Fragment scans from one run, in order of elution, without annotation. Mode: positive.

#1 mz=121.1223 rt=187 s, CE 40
# VS, above 60% of base peak
65.039, 93.070, 104.058
# S, 25-60%
79.054, 91.055, 98.022, 105.069, 107.073

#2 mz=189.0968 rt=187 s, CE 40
# VS, above 60% of base peak
86.993, 105.003
# S, 25-60%
68.983, 147.048
# M, 5-25%
69.983, 87.994, 106.004, 123.014, 148.051, 165.061
# W, below 5%
70.980, 86.096, 88.991, 118.065, 119.068, 129.020, 129.040, 130.018, 145.082, 146.060, 149.047

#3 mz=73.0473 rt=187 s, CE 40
# VS, above 60% of base peak
71.029
# S, 25-60%
55.055, 62.024, 73.047
# M, 5-25%
61.011, 62.525, 71.530
# W, below 5%
50.517, 53.019, 53.039, 55.019, 56.050, 56.058, 57.034, 62.990

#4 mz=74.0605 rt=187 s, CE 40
# VS, above 60% of base peak
71.030, 74.060
# M, 5-25%
62.024, 71.530, 72.028
# W, below 5%
56.050, 56.965, 57.034, 62.525, 63.023

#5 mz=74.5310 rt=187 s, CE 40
# VS, above 60% of base peak
71.530, 72.028
# S, 25-60%
56.050, 57.034, 63.023
# M, 5-25%
56.966, 58.029, 62.525, 71.030

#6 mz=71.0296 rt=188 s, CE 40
# VS, above 60% of base peak
55.055, 71.030
# S, 25-60%
62.024
# M, 5-25%
53.003, 57.058, 62.525

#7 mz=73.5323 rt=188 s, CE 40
# VS, above 60% of base peak
71.030
# S, 25-60%
62.024
# M, 5-25%
55.055, 56.050, 61.011, 62.525, 71.530, 72.028
# W, below 5%
50.517, 55.019, 56.058, 57.034, 62.990, 63.023

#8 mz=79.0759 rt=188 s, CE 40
# VS, above 60% of base peak
53.039
# S, 25-60%
63.998
# M, 5-25%
53.003, 56.965, 60.987, 61.011, 77.039

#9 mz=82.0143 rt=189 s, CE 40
# VS, above 60% of base peak
71.030
# S, 25-60%
62.024
# M, 5-25%
55.055, 82.014
# W, below 5%
53.019, 56.965, 78.037, 80.035

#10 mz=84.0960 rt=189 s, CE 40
# VS, above 60% of base peak
72.028
# S, 25-60%
63.023
# M, 5-25%
56.050
# W, below 5%
53.003, 55.055, 56.058, 56.965, 67.054, 71.030, 81.034

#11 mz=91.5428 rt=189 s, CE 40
# VS, above 60% of base peak
73.047
# S, 25-60%
65.039
# M, 5-25%
56.965, 62.024, 71.029, 72.937, 74.048, 82.014

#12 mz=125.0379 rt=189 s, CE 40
# VS, above 60% of base peak
84.960
# S, 25-60%
106.073
# M, 5-25%
52.020, 84.011, 100.025, 102.022, 102.971, 107.079, 108.044

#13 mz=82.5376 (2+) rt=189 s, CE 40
# VS, above 60% of base peak
71.030
# S, 25-60%
62.024
# M, 5-25%
55.055, 62.525, 63.023, 71.530, 72.028, 100.024
# W, below 5%
50.517, 53.019, 78.037, 80.035, 82.537, 101.026, 102.022, 118.035

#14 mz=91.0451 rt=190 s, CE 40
# VS, above 60% of base peak
73.047
# S, 25-60%
56.965, 65.039
# M, 5-25%
71.029, 72.938, 82.014
# W, below 5%
65.045, 70.013, 79.019, 80.035

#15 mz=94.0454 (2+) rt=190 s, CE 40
# VS, above 60% of base peak
71.030
# S, 25-60%
62.024
# M, 5-25%
62.525, 71.530, 72.028, 82.014, 100.024
# W, below 5%
50.516, 53.019, 63.023, 67.055, 73.532, 78.037, 80.035, 82.537

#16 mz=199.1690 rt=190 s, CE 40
# VS, above 60% of base peak
154.042
# M, 5-25%
118.065, 119.073
# W, below 5%
69.070, 91.054, 141.010

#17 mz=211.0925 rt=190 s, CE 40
# VS, above 60% of base peak
70.066, 86.993, 128.019
# S, 25-60%
68.983, 105.004, 110.009, 147.051
# M, 5-25%
64.931, 86.098, 170.067, 181.931

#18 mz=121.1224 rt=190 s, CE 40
# VS, above 60% of base peak
65.039, 93.070, 104.057
# S, 25-60%
105.070

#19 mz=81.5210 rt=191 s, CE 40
# VS, above 60% of base peak
71.030
# S, 25-60%
62.024
# M, 5-25%
79.055
# W, below 5%
53.019, 53.039, 56.965, 78.037

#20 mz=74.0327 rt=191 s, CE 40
# VS, above 60% of base peak
71.030
# S, 25-60%
62.024
# M, 5-25%
57.034, 62.525, 71.530, 72.028
# W, below 5%
56.050, 56.966, 62.990, 63.023

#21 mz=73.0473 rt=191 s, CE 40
# VS, above 60% of base peak
71.030
# S, 25-60%
55.055, 62.024, 73.047
# M, 5-25%
61.011, 71.530
# W, below 5%
50.517, 53.683, 55.018, 56.050, 56.058, 57.034, 62.525, 62.990

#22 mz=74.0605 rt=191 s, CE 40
# VS, above 60% of base peak
71.030, 74.060
# S, 25-60%
62.024
# M, 5-25%
62.525, 71.530, 72.028
# W, below 5%
56.050, 57.034, 58.029, 63.023

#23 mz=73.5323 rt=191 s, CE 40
# VS, above 60% of base peak
71.029
# S, 25-60%
62.024
# M, 5-25%
55.055, 56.050, 61.011, 62.525, 63.023, 71.530, 72.028
# W, below 5%
55.018, 56.058, 57.034, 62.990

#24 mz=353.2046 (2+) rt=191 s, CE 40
# VS, above 60% of base peak
86.097, 120.081
# S, 25-60%
70.066, 166.086, 336.226, 353.208
# M, 5-25%
69.070, 96.082, 110.073, 114.092, 115.087, 121.083, 127.087, 172.108, 177.103, 206.119, 223.109, 224.128, 227.177, 330.205, 455.305, 483.293

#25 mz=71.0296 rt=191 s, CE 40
# VS, above 60% of base peak
55.055, 71.030
# S, 25-60%
62.024
# M, 5-25%
53.003, 57.058, 62.525, 63.023

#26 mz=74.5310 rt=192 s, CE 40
# VS, above 60% of base peak
71.530, 72.028
# S, 25-60%
56.050, 57.034, 62.525
# M, 5-25%
56.058, 56.966, 63.023, 71.029

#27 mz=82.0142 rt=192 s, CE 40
# VS, above 60% of base peak
71.030
# S, 25-60%
62.024
# M, 5-25%
55.055, 82.014
# W, below 5%
53.019, 56.966, 78.037, 80.035

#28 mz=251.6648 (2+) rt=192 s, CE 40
# VS, above 60% of base peak
86.097, 120.057, 208.954
# S, 25-60%
84.081, 98.984, 129.102, 152.046, 389.240
# M, 5-25%
84.045, 120.077, 162.104, 163.075, 178.098, 180.959, 190.943, 191.948, 209.957, 210.950, 249.112, 303.069, 379.645, 390.237

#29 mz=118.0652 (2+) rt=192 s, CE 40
# VS, above 60% of base peak
91.054, 118.066
# S, 25-60%
72.081
# M, 5-25%
58.065, 59.074
# W, below 5%
55.055, 58.954, 82.016, 98.053, 99.980, 128.020, 160.133, 163.333, 166.459, 185.125

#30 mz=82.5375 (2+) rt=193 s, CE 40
# VS, above 60% of base peak
71.030
# S, 25-60%
62.024
# M, 5-25%
55.055, 62.525, 63.023, 71.530, 72.028, 100.024
# W, below 5%
50.516, 53.019, 78.037, 80.035, 82.538, 101.026, 102.023, 118.035

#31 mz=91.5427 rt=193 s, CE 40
# VS, above 60% of base peak
73.047
# S, 25-60%
65.039, 82.014
# M, 5-25%
56.965, 62.024, 66.022, 71.030, 72.937
# W, below 5%
60.958, 74.048, 75.026

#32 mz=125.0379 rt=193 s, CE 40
# VS, above 60% of base peak
84.960
# M, 5-25%
84.011, 97.096, 102.023, 106.073, 107.080, 108.045

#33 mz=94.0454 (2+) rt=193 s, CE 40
# VS, above 60% of base peak
71.029
# S, 25-60%
62.024
# M, 5-25%
62.525, 63.023, 71.530, 72.028, 82.014, 100.025
# W, below 5%
50.517, 53.019, 67.055, 78.037, 80.035, 82.538, 118.035

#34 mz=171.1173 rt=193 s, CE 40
# VS, above 60% of base peak
87.994, 88.990, 125.112
# S, 25-60%
69.983, 70.980, 86.993, 106.004, 107.001, 129.020, 130.017
# M, 5-25%
68.983, 83.015, 84.011, 101.025, 102.022, 105.004, 111.010, 112.006, 124.106, 128.019, 148.051, 149.049

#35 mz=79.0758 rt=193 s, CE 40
# VS, above 60% of base peak
53.039
# S, 25-60%
53.003, 63.998
# M, 5-25%
51.024, 52.019, 56.965, 57.853, 60.987, 61.011, 77.039

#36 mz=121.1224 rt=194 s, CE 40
# VS, above 60% of base peak
65.039, 79.055, 93.070, 104.058
# S, 25-60%
91.055, 103.054, 105.069, 107.028, 107.073

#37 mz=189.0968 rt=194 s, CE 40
# VS, above 60% of base peak
86.993, 105.003
# S, 25-60%
68.983, 147.049
# M, 5-25%
69.983, 86.097, 87.994, 101.042, 106.004, 123.013, 148.051, 165.061
# W, below 5%
58.995, 69.070, 88.990, 119.068, 129.019, 129.040, 130.019, 149.023, 149.048, 173.062

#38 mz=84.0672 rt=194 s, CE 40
# VS, above 60% of base peak
72.028
# S, 25-60%
63.023
# M, 5-25%
56.050, 56.058
# W, below 5%
53.003, 55.055, 56.965, 67.055, 71.030, 71.952, 81.033

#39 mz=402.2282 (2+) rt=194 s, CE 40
# VS, above 60% of base peak
72.081, 187.108
# S, 25-60%
70.065, 84.081
# M, 5-25%
77.147, 80.154, 86.097, 88.040, 103.039, 120.079, 127.085, 129.102, 142.085, 159.112, 169.098, 170.083, 188.109, 215.101, 502.308, 589.352

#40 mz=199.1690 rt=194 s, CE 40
# VS, above 60% of base peak
154.041
# M, 5-25%
118.065, 119.073
# W, below 5%
69.070, 91.054, 141.010

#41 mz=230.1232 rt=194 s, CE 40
# VS, above 60% of base peak
86.993, 147.051
# S, 25-60%
68.983, 86.096, 105.003, 128.020
# M, 5-25%
186.041, 190.987

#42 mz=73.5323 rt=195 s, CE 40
# VS, above 60% of base peak
71.030
# S, 25-60%
62.024
# M, 5-25%
55.055, 56.050, 61.011, 62.525, 71.530, 72.028
# W, below 5%
55.019, 56.058, 57.034, 61.017, 62.990, 63.023

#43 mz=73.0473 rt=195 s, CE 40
# VS, above 60% of base peak
71.030
# S, 25-60%
55.055, 62.024, 73.047
# M, 5-25%
61.011, 62.525, 71.530
# W, below 5%
50.517, 53.019, 56.050, 57.034, 62.990, 65.363

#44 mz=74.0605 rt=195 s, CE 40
# VS, above 60% of base peak
71.030, 74.060
# S, 25-60%
62.024
# M, 5-25%
57.034, 71.530, 72.028
# W, below 5%
50.517, 56.050, 56.965, 62.525, 63.023

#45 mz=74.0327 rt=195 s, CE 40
# VS, above 60% of base peak
71.030
# S, 25-60%
62.024
# M, 5-25%
56.050, 57.034, 62.525, 71.530, 72.028
# W, below 5%
50.517, 51.017, 53.020, 56.059, 63.023

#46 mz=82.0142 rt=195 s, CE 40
# VS, above 60% of base peak
71.029
# S, 25-60%
62.024
# M, 5-25%
55.055, 82.014
# W, below 5%
53.019, 56.965, 78.037, 80.035

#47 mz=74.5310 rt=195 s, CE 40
# VS, above 60% of base peak
71.530, 72.028
# S, 25-60%
62.525
# M, 5-25%
56.050, 56.965, 57.034, 58.029, 63.023, 71.030

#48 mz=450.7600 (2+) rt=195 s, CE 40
# VS, above 60% of base peak
72.081, 86.097
# S, 25-60%
84.081, 129.102
# M, 5-25%
69.070, 70.066, 81.055, 84.044, 87.100, 130.049, 130.106, 147.076, 169.096, 199.177, 201.124, 215.102, 272.340, 275.174, 328.183, 460.254, 573.325, 685.519

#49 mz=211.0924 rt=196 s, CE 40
# VS, above 60% of base peak
68.982, 86.993, 128.019, 147.050
# S, 25-60%
70.065, 82.014, 105.003, 110.009

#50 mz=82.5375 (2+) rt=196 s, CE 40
# VS, above 60% of base peak
71.030
# S, 25-60%
62.024
# M, 5-25%
55.055, 62.525, 63.023, 71.530, 72.028, 100.024
# W, below 5%
50.516, 78.037, 80.035, 82.538, 101.025, 102.022, 118.035

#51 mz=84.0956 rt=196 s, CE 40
# VS, above 60% of base peak
72.028
# S, 25-60%
63.023
# M, 5-25%
56.050, 56.058
# W, below 5%
53.003, 53.998, 55.055, 56.965, 67.055, 79.036, 81.034

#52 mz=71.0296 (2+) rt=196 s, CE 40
# VS, above 60% of base peak
71.030
# S, 25-60%
55.055, 62.024, 100.025
# M, 5-25%
53.003, 56.051, 57.058, 82.014
# W, below 5%
50.516, 61.408, 62.525, 75.118, 84.011, 118.036

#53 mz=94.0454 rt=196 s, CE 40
# VS, above 60% of base peak
71.030
# S, 25-60%
62.024
# M, 5-25%
72.028, 82.014
# W, below 5%
63.023, 67.055, 78.037, 80.035

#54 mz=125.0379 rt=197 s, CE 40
# VS, above 60% of base peak
84.960
# M, 5-25%
84.011, 98.061, 102.022, 102.971, 106.073, 107.080, 108.044, 113.883

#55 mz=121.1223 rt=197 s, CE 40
# VS, above 60% of base peak
65.039, 93.070, 104.058, 105.071, 107.027
# S, 25-60%
79.055, 91.054, 103.054, 107.074

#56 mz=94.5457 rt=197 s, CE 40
# VS, above 60% of base peak
71.030
# S, 25-60%
62.024
# M, 5-25%
63.023, 72.028, 82.014
# W, below 5%
53.019, 67.055, 80.035, 81.034, 83.015, 84.012

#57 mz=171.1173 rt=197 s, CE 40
# VS, above 60% of base peak
87.994, 88.990, 106.004, 125.112
# S, 25-60%
68.983, 69.983, 70.980, 86.993, 107.001, 129.020, 130.017
# M, 5-25%
83.015, 84.012, 101.025, 102.022, 105.003, 111.010, 112.006, 124.106, 128.020, 148.051, 149.047

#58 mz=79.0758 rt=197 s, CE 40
# VS, above 60% of base peak
53.039
# S, 25-60%
63.998
# M, 5-25%
51.024, 53.003, 56.965, 60.987, 61.011, 71.004, 77.039

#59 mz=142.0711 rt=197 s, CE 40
# VS, above 60% of base peak
56.943, 58.998, 113.964
# S, 25-60%
60.951, 72.938, 82.014, 100.025, 117.040, 119.988
# M, 5-25%
58.066, 59.999, 77.009, 99.029, 101.977, 131.976, 135.051, 137.999

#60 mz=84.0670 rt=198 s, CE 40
# VS, above 60% of base peak
72.028
# S, 25-60%
63.023
# M, 5-25%
56.050
# W, below 5%
53.003, 53.998, 55.055, 56.058, 56.965, 71.029, 79.036, 81.034

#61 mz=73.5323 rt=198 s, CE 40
# VS, above 60% of base peak
71.030
# S, 25-60%
62.024
# M, 5-25%
55.055, 61.011, 62.525, 71.530, 72.028
# W, below 5%
54.286, 55.018, 56.050, 56.058, 57.034, 62.990, 63.023, 65.556

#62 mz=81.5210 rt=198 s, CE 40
# VS, above 60% of base peak
71.030
# S, 25-60%
62.024
# M, 5-25%
79.055
# W, below 5%
53.019, 53.039, 56.965, 78.037

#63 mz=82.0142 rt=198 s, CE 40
# VS, above 60% of base peak
71.030
# S, 25-60%
62.024
# M, 5-25%
55.055, 82.014
# W, below 5%
53.019, 56.965, 78.037, 80.035

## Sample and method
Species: Homo sapiens
Instrument: Thermo Orbitrap Exploris 120
Material: whole blood
Method: positive ion mode, C18
Run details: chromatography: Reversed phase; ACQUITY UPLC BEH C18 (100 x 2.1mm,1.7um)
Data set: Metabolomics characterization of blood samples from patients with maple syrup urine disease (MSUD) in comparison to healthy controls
